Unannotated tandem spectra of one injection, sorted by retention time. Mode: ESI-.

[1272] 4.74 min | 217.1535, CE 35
#ProductMz|height
55.0190|9.5
55.9493|10.0
58.9467|9.3
74.0236|19.8
105.8900|9.6
130.0862|40.4
137.0967|14.2
143.1180|23.2
155.1181|16.7
167.9185|12.1
173.0923|28.5
187.1082|100.0
201.8346|12.1

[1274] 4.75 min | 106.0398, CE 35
#ProductMz|height
59.9953|4.3
64.0181|10.2
65.0133|13.7
106.0399|100.0

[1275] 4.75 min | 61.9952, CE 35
#ProductMz|height
61.9872|100.0
61.9952|27.4

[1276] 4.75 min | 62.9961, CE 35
#ProductMz|height
62.9962|100.0

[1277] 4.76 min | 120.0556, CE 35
#ProductMz|height
61.9872|5.0
66.0379|2.6
70.9250|1.9
93.0451|2.1
103.9191|7.8
120.0557|100.0

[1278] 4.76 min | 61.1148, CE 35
#ProductMz|height
60.9919|100.0

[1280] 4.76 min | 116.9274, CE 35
#ProductMz|height
73.0283|1.0
90.0085|0.9
99.9246|19.2
116.9275|100.0

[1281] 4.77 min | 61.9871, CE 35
#ProductMz|height
61.9872|100.0
61.9952|28.7

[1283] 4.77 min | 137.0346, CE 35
#ProductMz|height
65.9974|9.1
74.9360|4.4
93.0447|100.0
103.9190|6.2
137.0345|30.5

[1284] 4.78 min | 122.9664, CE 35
#ProductMz|height
56.9946|31.8
58.0286|17.3
59.9842|11.9
64.0181|17.0
65.0133|14.8
65.9835|7.2
81.0447|100.0
82.0286|39.9
95.0127|10.5
96.0442|8.9

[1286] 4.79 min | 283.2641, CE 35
#ProductMz|height
283.2644|100.0

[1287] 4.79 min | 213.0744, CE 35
#ProductMz|height
63.9613|8.9
64.9691|20.1
65.9685|1.5
66.9649|1.0
92.0494|3.3
93.0528|3.4
136.0428|2.3
137.0463|1.5
141.0007|3.4
142.0043|4.8
146.0967|1.2
147.1000|7.0
148.1123|1.6
149.1156|11.4
156.0117|1.6
157.0153|2.2
213.0781|100.0

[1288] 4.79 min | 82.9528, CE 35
#ProductMz|height
66.9580|5.9
82.9529|100.0

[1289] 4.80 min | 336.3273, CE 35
#ProductMz|height
58.0286|4.1
61.9872|2.7
68.0033|1.6
74.9987|2.5
75.0013|2.2
78.8898|1.9
84.9500|2.0
218.1902|4.5
218.2030|6.3
222.1956|1.7
254.9073|2.9
271.0885|2.0
274.8810|2.9
318.8885|4.3
336.3275|100.0

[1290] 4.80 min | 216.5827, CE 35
#ProductMz|height
59.0853|16.2
60.9562|15.8
65.9801|15.6
68.9691|21.7
74.0236|18.8
130.0861|25.3
143.1181|47.9
144.0083|32.6
145.0115|26.5
146.0967|19.7
149.9702|15.2
169.0974|19.2
173.0921|51.5
187.1084|100.0

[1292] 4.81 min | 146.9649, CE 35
#ProductMz|height
61.9872|100.0

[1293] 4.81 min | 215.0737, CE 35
#ProductMz|height
64.9691|1.0
65.9571|11.4
66.9649|21.5
85.0283|2.4
92.0494|2.8
93.0526|3.1
138.0386|2.3
139.0420|1.7
142.9964|3.5
144.0000|4.6
144.0081|5.0
147.1000|7.4
149.1156|12.4
158.0075|1.3
159.0107|2.3
171.1020|2.1
172.0033|1.0
215.0738|100.0

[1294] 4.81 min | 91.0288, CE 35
#ProductMz|height
50.0024|19.7
59.0127|2.3
59.9661|4.1
64.0181|4.4
65.0132|2.9
74.9896|32.8
75.9610|3.8
91.0290|100.0

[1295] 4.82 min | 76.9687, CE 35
#ProductMz|height
59.9661|3.4
59.9841|4.1
76.9689|100.0

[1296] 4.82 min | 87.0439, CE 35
#ProductMz|height
56.8063|2.5
57.3879|2.9
61.4099|2.7
67.1529|3.1
68.3304|2.6
72.3043|2.9
74.8531|3.3
74.8559|2.9
87.0440|100.0

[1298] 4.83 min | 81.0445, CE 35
#ProductMz|height
64.0181|4.7
65.0133|18.2
81.0446|100.0

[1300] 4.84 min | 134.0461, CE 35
#ProductMz|height
65.0133|1.7
92.0242|4.7
107.0352|21.8
134.0462|100.0

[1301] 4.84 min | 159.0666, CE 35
#ProductMz|height
59.0127|15.1
61.9872|31.9
65.0133|40.4
66.0086|8.1
74.9926|9.0
78.9176|89.9
90.0086|12.4
91.0289|9.7
93.0527|12.9
97.0283|23.8
97.0644|10.2
106.0399|32.7
115.0754|19.6
118.0399|24.5
118.9410|20.7
119.0476|14.8
132.0558|47.1
159.0667|100.0

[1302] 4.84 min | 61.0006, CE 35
#ProductMz|height
60.9919|100.0

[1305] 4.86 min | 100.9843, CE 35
#ProductMz|height
56.9946|100.0
58.0286|38.0
58.9468|20.5
59.9607|20.1
60.9919|51.4
61.9873|22.6
66.0575|20.3
72.9166|28.6
74.9926|40.9

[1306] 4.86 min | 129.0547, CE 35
#ProductMz|height
65.9081|66.1
65.9832|48.5
71.0310|48.5
85.0283|75.0
85.0644|48.8
88.1108|47.6
97.8947|45.6
111.0440|100.0
127.1091|54.5
127.1150|47.8
129.0546|84.4

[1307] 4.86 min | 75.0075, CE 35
#ProductMz|height
51.3957|3.9
59.9661|21.1
67.6546|4.4
72.9918|5.3
75.0076|100.0

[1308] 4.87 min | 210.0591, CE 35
#ProductMz|height
63.9613|15.5
64.9691|13.3
92.0494|6.7
141.0007|69.3
156.0117|53.6
210.0591|100.0

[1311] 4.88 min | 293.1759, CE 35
#ProductMz|height
61.9871|8.4
71.0126|6.9
146.9651|5.3
192.1151|5.9
220.1465|42.1
221.1543|100.0
236.1052|79.1
293.1776|29.6

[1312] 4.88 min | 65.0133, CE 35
#ProductMz|height
63.9611|0.6
64.0055|3.7
64.9691|1.8
65.0133|100.0

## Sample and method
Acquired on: Q Exactive
Preparation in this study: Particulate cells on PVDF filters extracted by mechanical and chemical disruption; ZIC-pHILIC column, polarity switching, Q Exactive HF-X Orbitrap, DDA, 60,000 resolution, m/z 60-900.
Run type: pooled QC
Method: HILIC negative mode DDA
Sample: chromatography: HILIC; SeQuant ZIC- pHILIC (150 x 2.1mm,5um); material: Marine particulate matter
Title: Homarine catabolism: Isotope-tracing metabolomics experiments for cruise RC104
